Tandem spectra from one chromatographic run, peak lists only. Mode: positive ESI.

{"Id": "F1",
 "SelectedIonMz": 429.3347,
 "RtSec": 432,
 "moz": [219.172, 257.993, 264.145, 271.205, 275.047, 285.290, 303.214, 311.298, 315.194, 315.238, 319.173, 324.329, 379.333, 423.132],
 "i": [53, 52, 57, 62, 54, 53, 64, 75, 62, 79, 76, 100, 53, 57]}

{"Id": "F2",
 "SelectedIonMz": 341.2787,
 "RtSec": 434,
 "moz": [105.050, 107.046, 107.085, 109.070, 111.054, 125.036, 129.063, 133.065, 155.950, 163.104, 207.096, 268.168, 293.207, 338.256],
 "i": [100, 66, 64, 82, 88, 61, 84, 70, 72, 73, 72, 72, 66, 79]}

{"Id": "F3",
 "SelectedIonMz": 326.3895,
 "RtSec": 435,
 "moz": [98.976, 117.073, 119.083, 120.087, 120.926, 149.098, 155.186, 181.118, 184.109, 184.207, 184.871, 186.220, 187.224, 208.066],
 "i": [18, 17, 51, 31, 18, 19, 19, 22, 18, 29, 20, 100, 18, 23]}

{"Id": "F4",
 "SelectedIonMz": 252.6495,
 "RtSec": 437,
 "moz": [97.988, 110.972, 118.919, 131.086, 136.931, 154.941, 176.964, 187.032, 190.969, 194.118, 198.928, 237.221, 243.010, 250.913],
 "i": [21, 23, 63, 24, 100, 68, 27, 24, 22, 24, 21, 22, 23, 22]}

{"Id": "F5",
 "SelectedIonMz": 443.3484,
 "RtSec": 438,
 "moz": [108.093, 152.083, 155.055, 165.089, 166.082, 286.303, 311.043, 327.353, 348.665, 371.183, 381.363, 387.212, 429.283, 441.309],
 "i": [47, 46, 46, 100, 46, 59, 55, 46, 47, 48, 51, 51, 53, 46]}

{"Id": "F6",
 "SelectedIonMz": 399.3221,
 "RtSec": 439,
 "moz": [111.047, 119.084, 120.088, 123.077, 161.133, 179.974, 191.016, 195.766, 197.007, 198.017, 210.965, 283.947, 286.303, 324.231],
 "i": [65, 100, 57, 55, 57, 61, 62, 55, 69, 61, 84, 62, 97, 62]}

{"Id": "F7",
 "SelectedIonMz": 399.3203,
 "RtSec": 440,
 "moz": [107.083, 119.084, 137.095, 158.000, 160.056, 166.099, 197.009, 199.118, 219.025, 319.727, 323.200, 335.199, 350.433, 397.300],
 "i": [82, 89, 89, 89, 82, 82, 84, 71, 76, 82, 71, 100, 71, 71]}

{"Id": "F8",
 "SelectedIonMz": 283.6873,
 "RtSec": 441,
 "moz": [133.099, 136.928, 137.091, 138.088, 157.103, 160.121, 162.943, 168.089, 179.108, 180.914, 208.032, 222.093, 230.147, 236.978],
 "i": [60, 70, 57, 66, 58, 70, 71, 71, 60, 64, 65, 66, 62, 100]}

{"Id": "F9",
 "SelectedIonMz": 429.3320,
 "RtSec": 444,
 "moz": [104.104, 135.007, 180.185, 209.047, 217.118, 280.074, 292.360, 305.167, 312.298, 313.139, 317.086, 333.133, 371.839, 409.145],
 "i": [68, 72, 59, 57, 64, 65, 61, 57, 100, 65, 61, 61, 57, 59]}

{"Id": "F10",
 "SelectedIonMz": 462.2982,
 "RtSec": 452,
 "moz": [107.057, 133.071, 181.121, 202.123, 208.131, 209.138, 226.148, 248.127, 290.131, 290.173, 333.290, 402.269, 415.175, 460.267],
 "i": [41, 41, 48, 46, 48, 73, 48, 100, 40, 41, 39, 56, 46, 63]}

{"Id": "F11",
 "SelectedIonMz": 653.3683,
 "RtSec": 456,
 "moz": [135.044, 374.304, 376.245, 377.234, 388.246, 465.266, 531.311, 549.174, 554.331, 561.300, 575.301, 593.331, 594.330, 635.341],
 "i": [64, 52, 55, 50, 52, 44, 55, 76, 44, 46, 100, 84, 52, 80]}

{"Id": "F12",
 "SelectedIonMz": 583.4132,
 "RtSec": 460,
 "moz": [119.091, 174.112, 211.150, 275.116, 302.205, 329.189, 401.292, 425.773, 437.787, 539.372, 580.393, 581.317, 581.378, 581.408],
 "i": [24, 77, 24, 26, 60, 27, 27, 25, 25, 24, 100, 32, 37, 55]}

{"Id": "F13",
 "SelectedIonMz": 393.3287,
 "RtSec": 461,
 "moz": [121.099, 140.105, 181.118, 197.121, 203.112, 223.123, 258.130, 262.180, 267.164, 268.168, 276.193, 290.175, 304.117, 366.264],
 "i": [41, 29, 24, 30, 26, 28, 26, 100, 42, 25, 98, 26, 28, 28]}

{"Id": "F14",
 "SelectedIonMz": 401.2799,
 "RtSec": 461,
 "moz": [113.017, 127.159, 135.120, 137.021, 149.098, 232.135, 267.158, 271.162, 286.315, 317.178, 359.190, 399.221, 399.306, 399.364],
 "i": [23, 20, 19, 26, 24, 21, 19, 23, 19, 50, 20, 20, 100, 24]}

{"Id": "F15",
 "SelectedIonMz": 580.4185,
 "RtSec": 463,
 "moz": [174.111, 186.124, 215.124, 222.132, 237.187, 254.076, 279.112, 279.161, 302.210, 302.245, 303.210, 305.254, 341.187, 475.973],
 "i": [100, 15, 18, 16, 13, 17, 13, 13, 58, 24, 16, 14, 20, 13]}

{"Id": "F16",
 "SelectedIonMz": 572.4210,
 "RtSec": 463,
 "moz": [117.090, 145.101, 166.082, 195.142, 215.141, 233.180, 355.864, 388.245, 389.244, 447.288, 553.337, 562.797, 569.242, 570.249],
 "i": [49, 41, 38, 48, 73, 42, 43, 100, 88, 49, 61, 41, 50, 39]}

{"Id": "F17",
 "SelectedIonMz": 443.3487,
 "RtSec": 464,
 "moz": [97.062, 153.093, 190.131, 194.998, 217.109, 233.173, 250.038, 306.124, 317.100, 323.211, 328.074, 342.196, 360.187, 386.742],
 "i": [75, 72, 62, 59, 66, 79, 70, 62, 58, 100, 56, 59, 56, 72]}

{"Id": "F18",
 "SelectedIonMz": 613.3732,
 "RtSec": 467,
 "moz": [119.093, 181.102, 225.166, 243.100, 259.140, 265.133, 271.146, 331.226, 345.185, 374.297, 460.253, 539.965, 545.269, 611.347],
 "i": [44, 55, 54, 35, 51, 36, 36, 36, 35, 100, 36, 45, 48, 49]}

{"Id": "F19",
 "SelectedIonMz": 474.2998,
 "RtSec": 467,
 "moz": [123.048, 139.077, 147.120, 161.059, 174.126, 175.110, 202.121, 238.144, 241.134, 262.157, 302.141, 396.226, 414.263, 460.347],
 "i": [33, 59, 55, 35, 43, 43, 100, 68, 36, 32, 87, 32, 40, 35]}

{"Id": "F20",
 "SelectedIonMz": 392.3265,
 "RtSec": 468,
 "moz": [106.073, 136.080, 137.096, 160.916, 201.064, 203.114, 243.115, 250.104, 262.175, 264.213, 279.181, 285.146, 285.174, 317.177],
 "i": [30, 32, 31, 32, 34, 30, 32, 34, 100, 35, 34, 30, 48, 31]}

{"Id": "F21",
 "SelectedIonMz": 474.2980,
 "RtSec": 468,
 "moz": [107.086, 124.113, 158.097, 167.080, 175.110, 202.120, 220.139, 238.145, 239.149, 242.114, 280.146, 302.133, 362.155, 414.262],
 "i": [18, 18, 17, 18, 21, 100, 17, 35, 24, 23, 23, 44, 22, 31]}

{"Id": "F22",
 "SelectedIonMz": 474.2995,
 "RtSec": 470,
 "moz": [121.070, 139.084, 147.088, 174.128, 175.111, 176.123, 202.122, 238.142, 302.135, 317.180, 323.017, 362.157, 414.259, 415.256],
 "i": [15, 16, 17, 22, 24, 16, 100, 19, 56, 30, 16, 44, 43, 20]}

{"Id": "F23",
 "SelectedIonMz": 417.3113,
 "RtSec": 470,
 "moz": [115.051, 133.053, 134.053, 135.055, 186.061, 205.223, 207.118, 235.156, 245.099, 317.185, 368.244, 380.427, 401.304, 414.229],
 "i": [68, 100, 82, 85, 85, 83, 77, 75, 83, 70, 92, 78, 100, 77]}

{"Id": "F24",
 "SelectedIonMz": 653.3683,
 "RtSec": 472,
 "moz": [325.173, 377.158, 424.296, 531.326, 550.322, 561.284, 575.318, 576.319, 593.320, 609.351, 618.330, 635.329, 636.314, 636.345],
 "i": [34, 28, 26, 43, 32, 35, 73, 57, 100, 27, 29, 26, 26, 42]}

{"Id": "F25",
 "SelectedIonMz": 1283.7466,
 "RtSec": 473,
 "moz": [293.170, 375.228, 436.372, 531.309, 633.741, 651.389, 653.347, 653.860, 654.342, 654.429, 655.350, 656.357, 956.462, 1182.314],
 "i": [7, 7, 9, 9, 10, 7, 100, 14, 25, 8, 12, 15, 7, 9]}

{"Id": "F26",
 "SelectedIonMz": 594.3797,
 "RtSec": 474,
 "moz": [197.124, 213.113, 222.153, 263.114, 269.827, 299.185, 326.191, 340.209, 341.212, 400.236, 534.342, 535.350, 591.405, 592.368],
 "i": [37, 32, 29, 29, 31, 35, 31, 42, 36, 31, 100, 38, 32, 35]}

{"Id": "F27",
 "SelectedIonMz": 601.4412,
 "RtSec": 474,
 "moz": [117.086, 158.103, 186.124, 233.091, 270.127, 279.088, 313.180, 347.255, 371.240, 437.233, 447.293, 517.281, 524.317, 563.384],
 "i": [47, 45, 41, 42, 38, 100, 53, 40, 56, 40, 37, 37, 45, 46]}

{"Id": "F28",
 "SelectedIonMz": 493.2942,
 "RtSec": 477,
 "moz": [142.065, 150.948, 167.069, 177.088, 183.063, 184.083, 185.086, 225.019, 225.077, 235.174, 314.256, 321.128, 322.347, 435.276],
 "i": [33, 37, 33, 32, 48, 30, 32, 30, 62, 32, 34, 27, 100, 52]}

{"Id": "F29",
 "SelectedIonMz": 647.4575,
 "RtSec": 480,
 "moz": [161.022, 279.169, 327.216, 329.223, 343.194, 344.198, 345.194, 345.223, 347.189, 361.206, 362.206, 421.257, 645.443, 647.458],
 "i": [5, 5, 18, 5, 100, 48, 6, 6, 7, 29, 10, 6, 5, 5]}

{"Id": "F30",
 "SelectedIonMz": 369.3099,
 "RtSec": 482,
 "moz": [110.101, 115.999, 151.154, 175.151, 181.073, 187.024, 206.136, 215.075, 245.024, 294.241, 321.233, 326.187, 327.221, 361.219],
 "i": [100, 55, 59, 49, 53, 52, 56, 52, 76, 56, 51, 54, 63, 52]}

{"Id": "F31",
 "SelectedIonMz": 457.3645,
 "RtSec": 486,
 "moz": [135.115, 165.165, 173.090, 187.116, 207.100, 207.174, 223.123, 229.034, 263.139, 341.249, 343.194, 430.355, 453.122, 455.303],
 "i": [47, 53, 47, 44, 58, 48, 48, 51, 55, 46, 100, 47, 53, 56]}

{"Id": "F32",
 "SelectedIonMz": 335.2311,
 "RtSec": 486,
 "moz": [91.057, 105.068, 117.055, 119.088, 120.063, 121.014, 129.074, 143.093, 166.991, 193.090, 224.125, 233.085, 322.130, 333.274],
 "i": [31, 47, 32, 31, 31, 31, 34, 42, 32, 36, 100, 32, 32, 32]}

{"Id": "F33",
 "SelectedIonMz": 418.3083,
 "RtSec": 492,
 "moz": [91.999, 125.059, 135.043, 153.054, 157.104, 171.064, 181.118, 227.122, 249.110, 307.180, 309.134, 361.236, 362.236, 370.212],
 "i": [7, 17, 21, 100, 7, 42, 10, 13, 16, 7, 9, 19, 8, 7]}

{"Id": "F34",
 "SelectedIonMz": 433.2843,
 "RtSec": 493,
 "moz": [111.119, 119.087, 134.980, 141.070, 164.077, 189.098, 266.168, 275.199, 295.116, 312.118, 339.305, 431.268, 431.345, 433.287],
 "i": [49, 41, 69, 48, 43, 46, 44, 44, 43, 46, 44, 100, 71, 82]}

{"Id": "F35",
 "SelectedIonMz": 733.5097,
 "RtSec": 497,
 "moz": [163.110, 195.014, 305.240, 335.219, 336.111, 351.242, 371.393, 418.294, 419.296, 420.703, 421.254, 422.257, 449.238, 696.453],
 "i": [11, 14, 12, 19, 11, 12, 11, 54, 23, 12, 100, 21, 11, 12]}

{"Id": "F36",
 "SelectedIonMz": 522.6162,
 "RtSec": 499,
 "moz": [95.090, 109.107, 175.054, 193.123, 197.080, 225.079, 238.117, 248.150, 315.199, 453.234, 461.371, 497.222, 519.377, 519.419],
 "i": [78, 75, 83, 87, 75, 78, 83, 97, 75, 85, 77, 85, 100, 82]}

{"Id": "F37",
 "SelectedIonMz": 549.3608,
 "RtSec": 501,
 "moz": [191.178, 207.060, 225.081, 235.128, 258.145, 276.158, 336.185, 377.193, 378.228, 434.252, 437.220, 438.171, 451.211, 490.334],
 "i": [47, 56, 93, 99, 69, 85, 51, 68, 70, 54, 100, 51, 51, 65]}

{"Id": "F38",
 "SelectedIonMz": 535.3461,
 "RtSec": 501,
 "moz": [104.106, 119.087, 125.000, 149.132, 184.067, 213.084, 286.314, 361.174, 374.234, 425.216, 439.246, 461.265, 490.213, 533.387],
 "i": [100, 46, 54, 35, 41, 38, 35, 35, 59, 52, 38, 37, 35, 42]}

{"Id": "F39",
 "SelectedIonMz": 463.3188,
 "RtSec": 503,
 "moz": [123.044, 158.928, 207.035, 213.162, 252.183, 281.081, 285.247, 323.175, 349.205, 351.174, 352.177, 431.352, 443.337, 461.352],
 "i": [41, 55, 48, 41, 47, 41, 41, 41, 86, 69, 64, 43, 80, 100]}

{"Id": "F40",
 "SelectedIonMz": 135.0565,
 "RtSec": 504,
 "moz": [108.083, 118.048, 120.081, 121.090, 123.083],
 "i": [35, 10, 30, 100, 20]}

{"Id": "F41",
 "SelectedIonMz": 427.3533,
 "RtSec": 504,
 "moz": [109.103, 123.109, 158.101, 167.029, 167.074, 194.118, 196.114, 205.109, 212.120, 216.051, 222.102, 271.110, 318.165, 383.228],
 "i": [81, 36, 39, 55, 36, 66, 41, 36, 37, 35, 35, 37, 100, 41]}

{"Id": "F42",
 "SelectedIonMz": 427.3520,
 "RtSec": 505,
 "moz": [109.063, 142.941, 161.131, 176.104, 194.118, 204.095, 222.113, 276.137, 281.137, 313.195, 314.211, 318.164, 331.215, 348.212],
 "i": [45, 42, 37, 98, 86, 37, 74, 47, 60, 37, 51, 100, 43, 38]}

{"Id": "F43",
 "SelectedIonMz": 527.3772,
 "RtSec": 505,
 "moz": [155.099, 161.056, 179.073, 207.067, 208.076, 225.076, 250.230, 270.284, 464.360, 485.355, 524.322, 525.281, 525.352, 525.359],
 "i": [16, 24, 33, 20, 23, 100, 17, 19, 16, 18, 21, 17, 19, 18]}

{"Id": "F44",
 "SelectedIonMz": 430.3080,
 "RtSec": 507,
 "moz": [129.077, 136.115, 175.110, 182.049, 213.046, 228.143, 232.144, 295.161, 297.236, 318.165, 347.236, 414.319, 427.338, 428.342],
 "i": [19, 20, 18, 20, 18, 17, 18, 17, 18, 100, 18, 18, 41, 56]}

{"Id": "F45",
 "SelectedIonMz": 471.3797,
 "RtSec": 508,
 "moz": [139.065, 201.135, 239.141, 284.105, 295.195, 307.106, 312.154, 313.185, 327.124, 349.217, 361.134, 400.284, 404.296, 453.403],
 "i": [62, 90, 69, 68, 100, 62, 68, 63, 82, 63, 61, 65, 66, 73]}

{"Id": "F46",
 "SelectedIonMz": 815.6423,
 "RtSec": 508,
 "moz": [221.173, 236.162, 250.177, 266.171, 362.306, 405.331, 407.241, 429.333, 430.292, 431.297, 432.299, 433.313, 479.250, 485.275],
 "i": [11, 5, 6, 4, 4, 4, 4, 4, 100, 27, 7, 4, 6, 4]}

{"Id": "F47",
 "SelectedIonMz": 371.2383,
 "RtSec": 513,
 "moz": [119.017, 119.087, 125.059, 190.978, 203.102, 211.067, 221.083, 229.074, 259.104, 262.112, 265.143, 267.131, 296.147, 369.296],
 "i": [80, 78, 82, 100, 78, 84, 95, 82, 84, 80, 85, 95, 89, 96]}

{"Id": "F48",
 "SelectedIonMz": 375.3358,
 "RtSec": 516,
 "moz": [111.079, 140.046, 179.048, 200.041, 217.173, 219.111, 251.134, 253.173, 257.242, 292.125, 304.715, 335.218, 339.205, 372.236],
 "i": [76, 73, 71, 78, 90, 76, 69, 100, 88, 78, 88, 69, 68, 85]}

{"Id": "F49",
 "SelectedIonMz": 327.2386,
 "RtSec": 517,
 "moz": [107.088, 116.108, 119.080, 136.047, 139.108, 145.098, 145.996, 170.981, 182.159, 209.116, 250.271, 251.121, 277.150, 284.295],
 "i": [41, 49, 40, 46, 32, 32, 35, 36, 38, 40, 46, 31, 32, 100]}

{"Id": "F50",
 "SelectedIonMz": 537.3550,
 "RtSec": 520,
 "moz": [56.084, 149.058, 155.109, 174.128, 213.072, 264.117, 363.257, 423.199, 425.217, 475.382, 534.848, 535.265, 535.329, 535.339],
 "i": [49, 84, 53, 74, 68, 75, 55, 68, 82, 74, 52, 81, 74, 100]}

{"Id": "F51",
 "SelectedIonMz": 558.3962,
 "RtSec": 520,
 "moz": [105.068, 171.098, 220.938, 223.025, 255.123, 267.122, 288.915, 321.195, 323.242, 335.115, 347.222, 445.281, 555.356, 555.874],
 "i": [86, 84, 100, 86, 80, 80, 91, 87, 84, 82, 86, 77, 86, 79]}

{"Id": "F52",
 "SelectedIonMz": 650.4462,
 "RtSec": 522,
 "moz": [199.102, 201.906, 207.169, 250.185, 311.222, 317.131, 341.154, 345.288, 489.393, 568.419, 590.401, 591.402, 611.246, 647.501],
 "i": [79, 78, 71, 74, 74, 79, 82, 72, 81, 85, 90, 100, 79, 75]}

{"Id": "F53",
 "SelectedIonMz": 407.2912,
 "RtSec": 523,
 "moz": [122.103, 155.000, 183.029, 189.043, 193.123, 203.107, 203.181, 207.066, 252.255, 295.153, 322.231, 347.177, 365.232, 405.336],
 "i": [49, 58, 100, 46, 45, 58, 52, 48, 46, 69, 55, 46, 59, 75]}

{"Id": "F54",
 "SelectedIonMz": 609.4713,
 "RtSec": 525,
 "moz": [105.068, 108.091, 114.995, 122.109, 145.096, 158.056, 195.173, 239.239, 278.138, 297.206, 331.230, 335.247, 337.196, 381.266],
 "i": [31, 30, 32, 32, 32, 34, 62, 74, 32, 100, 47, 31, 30, 33]}

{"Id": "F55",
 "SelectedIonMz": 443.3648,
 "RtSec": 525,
 "moz": [122.111, 147.113, 167.033, 191.002, 210.156, 230.207, 253.138, 263.214, 264.097, 317.175, 317.189, 335.320, 441.353, 441.411],
 "i": [11, 10, 17, 10, 12, 11, 11, 13, 10, 10, 11, 10, 100, 10]}

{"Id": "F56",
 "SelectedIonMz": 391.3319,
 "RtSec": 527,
 "moz": [108.089, 109.982, 123.043, 123.082, 141.093, 149.021, 179.141, 229.154, 255.098, 335.262, 338.270, 360.300, 389.259, 389.311],
 "i": [27, 26, 30, 79, 27, 27, 100, 26, 26, 48, 31, 30, 35, 33]}

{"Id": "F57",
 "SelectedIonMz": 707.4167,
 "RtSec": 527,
 "moz": [137.103, 207.091, 217.126, 270.202, 313.283, 346.168, 347.158, 364.168, 375.328, 385.260, 504.397, 566.325, 705.435, 705.505],
 "i": [95, 53, 59, 51, 51, 100, 65, 83, 51, 52, 56, 60, 61, 61]}

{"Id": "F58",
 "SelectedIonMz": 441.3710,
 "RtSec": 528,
 "moz": [109.068, 127.079, 137.098, 137.131, 163.150, 167.027, 187.108, 207.137, 221.154, 250.784, 273.142, 287.152, 315.195, 439.242],
 "i": [79, 88, 79, 88, 75, 82, 68, 72, 79, 100, 81, 75, 88, 72]}

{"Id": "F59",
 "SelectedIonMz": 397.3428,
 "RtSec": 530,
 "moz": [109.103, 111.022, 147.119, 151.068, 163.146, 180.979, 202.164, 207.103, 223.103, 245.068, 254.281, 340.126, 345.222, 395.192],
 "i": [82, 92, 100, 80, 80, 92, 86, 86, 82, 82, 86, 96, 88, 86]}

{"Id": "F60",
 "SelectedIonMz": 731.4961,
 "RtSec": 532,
 "moz": [199.149, 235.788, 321.163, 354.704, 359.255, 379.240, 401.312, 641.717, 649.480, 671.440, 674.463, 728.482, 728.514, 729.511],
 "i": [52, 57, 53, 64, 59, 56, 53, 66, 64, 70, 61, 100, 82, 68]}

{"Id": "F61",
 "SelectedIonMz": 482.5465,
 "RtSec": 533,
 "moz": [119.095, 151.079, 179.113, 184.081, 203.172, 240.272, 254.280, 254.317, 282.306, 304.712, 354.960, 464.520, 479.271, 480.511],
 "i": [76, 85, 93, 70, 70, 77, 100, 72, 70, 76, 75, 83, 69, 94]}

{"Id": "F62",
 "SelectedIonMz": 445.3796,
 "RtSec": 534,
 "moz": [113.059, 121.104, 123.078, 139.075, 145.101, 183.057, 219.145, 271.241, 287.203, 373.228, 442.365, 443.270, 443.338, 443.405],
 "i": [42, 55, 49, 39, 39, 68, 47, 41, 40, 41, 63, 62, 100, 70]}

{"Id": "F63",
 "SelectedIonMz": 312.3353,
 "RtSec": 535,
 "moz": [107.071, 133.103, 136.928, 152.960, 156.937, 169.019, 180.987, 183.084, 198.987, 242.284, 253.284, 270.036, 287.136, 310.247],
 "i": [77, 62, 72, 100, 64, 64, 66, 79, 97, 64, 88, 69, 75, 62]}

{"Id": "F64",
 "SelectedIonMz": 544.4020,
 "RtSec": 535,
 "moz": [121.065, 128.068, 183.063, 225.075, 226.084, 349.231, 432.231, 434.249, 435.259, 482.380, 489.316, 541.400, 541.459, 542.409],
 "i": [14, 28, 27, 100, 16, 16, 21, 35, 22, 35, 21, 17, 17, 17]}

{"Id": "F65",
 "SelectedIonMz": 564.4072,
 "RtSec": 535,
 "moz": [137.057, 226.952, 270.317, 296.198, 324.242, 370.254, 392.239, 469.254, 482.385, 483.384, 497.261, 504.366, 505.373, 561.440],
 "i": [29, 100, 26, 26, 27, 38, 66, 27, 67, 28, 42, 84, 29, 27]}

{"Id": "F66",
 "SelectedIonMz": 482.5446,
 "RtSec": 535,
 "moz": [108.089, 177.125, 195.100, 201.160, 223.096, 225.076, 254.281, 255.282, 258.271, 265.032, 300.246, 317.227, 445.391, 455.338],
 "i": [50, 47, 46, 57, 60, 50, 100, 65, 47, 50, 46, 48, 50, 46]}

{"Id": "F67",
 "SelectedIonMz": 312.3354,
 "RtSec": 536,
 "moz": [105.067, 109.099, 137.131, 143.003, 144.150, 171.119, 176.157, 185.139, 209.105, 211.089, 211.115, 215.026, 270.281, 310.312],
 "i": [91, 76, 82, 93, 100, 85, 82, 85, 91, 78, 82, 74, 76, 82]}

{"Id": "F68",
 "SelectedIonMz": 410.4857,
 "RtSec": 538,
 "moz": [113.028, 119.087, 133.097, 134.095, 155.107, 159.076, 160.019, 194.193, 247.214, 253.192, 263.157, 288.866, 355.294, 371.173],
 "i": [84, 95, 86, 82, 80, 86, 84, 89, 82, 91, 82, 95, 100, 88]}

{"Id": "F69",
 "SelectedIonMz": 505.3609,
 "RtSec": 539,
 "moz": [97.102, 168.962, 220.182, 261.146, 279.074, 335.813, 344.786, 377.727, 441.343, 461.252, 484.795, 502.409, 503.339, 503.402],
 "i": [28, 30, 27, 30, 27, 28, 27, 35, 36, 31, 28, 32, 100, 77]}

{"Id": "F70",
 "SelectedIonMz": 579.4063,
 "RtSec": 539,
 "moz": [125.099, 174.942, 189.046, 234.129, 445.270, 449.251, 463.268, 466.261, 467.259, 518.324, 520.456, 520.587, 576.386, 577.378],
 "i": [42, 45, 35, 35, 40, 40, 40, 35, 42, 35, 37, 56, 48, 100]}

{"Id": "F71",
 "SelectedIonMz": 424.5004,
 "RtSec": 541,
 "moz": [77.037, 77.927, 109.102, 135.113, 169.023, 187.784, 193.104, 207.023, 220.175, 220.930, 221.190, 235.139, 321.249, 408.381],
 "i": [68, 58, 67, 58, 100, 63, 62, 62, 60, 60, 65, 63, 65, 59]}

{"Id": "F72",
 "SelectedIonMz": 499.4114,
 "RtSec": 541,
 "moz": [158.964, 195.159, 223.094, 226.954, 240.083, 312.321, 321.117, 326.191, 347.206, 399.238, 441.409, 443.129, 485.390, 497.257],
 "i": [62, 58, 65, 95, 59, 74, 68, 56, 59, 57, 58, 59, 100, 84]}

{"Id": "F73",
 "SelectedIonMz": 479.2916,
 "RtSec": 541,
 "moz": [123.117, 137.052, 145.110, 185.147, 220.891, 226.259, 240.259, 254.282, 258.278, 311.106, 338.370, 464.516, 477.288, 477.320],
 "i": [45, 44, 39, 40, 43, 60, 41, 100, 73, 40, 41, 56, 73, 72]}

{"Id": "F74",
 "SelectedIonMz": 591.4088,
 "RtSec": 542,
 "moz": [109.105, 121.059, 123.072, 149.052, 249.107, 345.296, 432.225, 479.267, 480.257, 524.404, 531.376, 546.850, 588.488, 589.402],
 "i": [69, 65, 67, 66, 77, 73, 63, 96, 63, 66, 66, 65, 69, 100]}

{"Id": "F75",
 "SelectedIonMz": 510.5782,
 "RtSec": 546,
 "moz": [142.815, 254.280, 255.294, 258.273, 259.280, 282.314, 283.316, 286.311, 371.113, 388.336, 492.547, 493.544, 495.873, 508.545],
 "i": [21, 82, 40, 57, 38, 100, 29, 65, 21, 25, 70, 38, 21, 82]}

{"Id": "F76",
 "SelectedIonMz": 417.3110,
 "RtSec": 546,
 "moz": [101.054, 199.115, 217.120, 249.172, 285.162, 295.197, 314.157, 342.250, 346.216, 351.234, 359.243, 385.258, 415.215, 415.277],
 "i": [54, 56, 56, 58, 54, 70, 52, 60, 71, 52, 55, 84, 61, 100]}

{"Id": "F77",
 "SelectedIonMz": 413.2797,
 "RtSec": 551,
 "moz": [109.095, 137.119, 146.071, 151.107, 175.116, 189.010, 189.096, 191.107, 215.104, 301.147, 325.795, 355.207, 356.085, 411.341],
 "i": [24, 14, 15, 14, 14, 24, 19, 16, 14, 24, 15, 14, 16, 100]}

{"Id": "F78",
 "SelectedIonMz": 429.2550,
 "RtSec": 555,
 "moz": [109.101, 137.101, 204.979, 222.983, 251.021, 273.117, 317.107, 327.146, 335.124, 382.317, 387.236, 391.280, 415.288, 426.130],
 "i": [78, 46, 74, 58, 47, 53, 96, 70, 100, 47, 52, 77, 49, 48]}

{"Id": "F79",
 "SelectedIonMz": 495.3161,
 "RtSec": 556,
 "moz": [145.103, 152.152, 179.062, 190.156, 261.075, 266.155, 305.171, 325.161, 390.883, 419.256, 478.479, 480.540, 484.558, 493.243],
 "i": [65, 69, 74, 76, 74, 71, 72, 68, 71, 100, 69, 66, 66, 91]}

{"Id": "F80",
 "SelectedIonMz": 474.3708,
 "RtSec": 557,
 "moz": [95.098, 153.054, 171.067, 172.071, 249.072, 250.102, 301.138, 305.129, 360.214, 361.193, 362.229, 363.238, 365.190, 417.258],
 "i": [9, 9, 10, 9, 15, 13, 9, 48, 20, 100, 46, 10, 26, 12]}

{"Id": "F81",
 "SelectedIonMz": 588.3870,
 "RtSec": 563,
 "moz": [183.074, 251.166, 252.164, 258.154, 293.130, 293.176, 294.163, 381.189, 396.269, 455.339, 525.456, 585.394, 585.459, 586.468],
 "i": [61, 91, 100, 70, 64, 83, 74, 63, 62, 72, 74, 72, 98, 86]}

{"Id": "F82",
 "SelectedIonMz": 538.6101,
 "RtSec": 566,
 "moz": [107.092, 123.079, 153.123, 179.187, 237.113, 245.193, 283.319, 284.292, 482.706, 495.242, 520.577, 521.579, 535.347, 536.611],
 "i": [7, 9, 7, 7, 10, 8, 12, 18, 8, 11, 10, 8, 10, 100]}

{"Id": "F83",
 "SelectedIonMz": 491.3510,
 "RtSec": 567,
 "moz": [193.082, 265.112, 278.185, 298.921, 335.162, 335.229, 377.186, 379.211, 380.209, 431.232, 476.356, 488.402, 489.302, 489.395],
 "i": [31, 34, 36, 30, 34, 32, 45, 100, 46, 36, 31, 35, 51, 53]}

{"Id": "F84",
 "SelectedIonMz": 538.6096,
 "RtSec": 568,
 "moz": [111.045, 145.103, 153.099, 158.964, 172.117, 282.316, 284.295, 285.297, 496.257, 507.326, 520.582, 520.978, 536.418, 536.610],
 "i": [8, 8, 8, 13, 7, 9, 15, 14, 12, 8, 16, 7, 17, 100]}

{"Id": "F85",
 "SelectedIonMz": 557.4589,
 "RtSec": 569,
 "moz": [163.077, 226.954, 267.131, 284.294, 285.296, 328.172, 361.240, 457.240, 461.382, 499.390, 513.434, 541.419, 554.378, 555.390],
 "i": [22, 32, 25, 100, 31, 24, 23, 24, 30, 30, 36, 33, 46, 51]}

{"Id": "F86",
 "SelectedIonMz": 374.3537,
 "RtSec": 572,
 "moz": [95.084, 105.067, 119.084, 123.042, 127.007, 132.082, 150.091, 151.094, 193.107, 248.100, 263.092, 277.150, 281.001, 306.170],
 "i": [20, 21, 21, 22, 21, 19, 100, 38, 19, 18, 18, 25, 19, 19]}

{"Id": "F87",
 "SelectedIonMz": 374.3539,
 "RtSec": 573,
 "moz": [105.072, 106.075, 107.083, 119.086, 125.074, 131.070, 132.084, 150.091, 151.100, 197.113, 305.143, 317.189, 331.196, 332.182],
 "i": [17, 16, 32, 24, 17, 28, 18, 100, 32, 21, 18, 16, 16, 16]}

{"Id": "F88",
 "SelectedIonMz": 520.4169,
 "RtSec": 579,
 "moz": [148.110, 190.122, 191.105, 209.114, 250.143, 251.143, 278.135, 296.148, 408.271, 409.276, 459.337, 517.373, 518.367, 518.396],
 "i": [7, 10, 17, 10, 100, 27, 24, 12, 14, 9, 7, 7, 7, 7]}

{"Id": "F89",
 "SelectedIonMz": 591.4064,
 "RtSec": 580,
 "moz": [195.063, 211.060, 213.074, 418.235, 419.240, 421.255, 474.288, 479.261, 480.264, 531.362, 532.364, 533.379, 534.382, 589.445],
 "i": [19, 96, 45, 28, 52, 21, 28, 100, 28, 61, 23, 47, 29, 31]}

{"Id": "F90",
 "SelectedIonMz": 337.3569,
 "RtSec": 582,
 "moz": [93.071, 95.085, 98.113, 100.084, 110.106, 111.023, 128.109, 136.118, 172.176, 173.133, 193.083, 224.133, 251.088, 335.201],
 "i": [60, 100, 47, 51, 49, 48, 59, 47, 46, 51, 48, 46, 56, 52]}

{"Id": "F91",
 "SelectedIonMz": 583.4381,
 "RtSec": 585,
 "moz": [123.121, 161.059, 179.069, 189.055, 197.078, 207.063, 208.070, 225.076, 226.080, 226.953, 235.132, 264.125, 281.139, 581.368],
 "i": [5, 9, 11, 11, 13, 24, 4, 100, 14, 4, 4, 6, 4, 5]}

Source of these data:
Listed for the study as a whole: Acropora, Porites
Acquired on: maXis
Study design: Coral holobionts on remote reef islands were sampled along transects across the interface with competing algae or other corals. Samples A to E run from coral, through the interaction zone, into the competitor. The study tests how self versus non-self interactions change the coral metabolome.
Material: coral or algae tissue disc
Extract: 70% methanol
Transect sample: D
Method: maXis qTOF positive mode
Setting: Vostok island
Study: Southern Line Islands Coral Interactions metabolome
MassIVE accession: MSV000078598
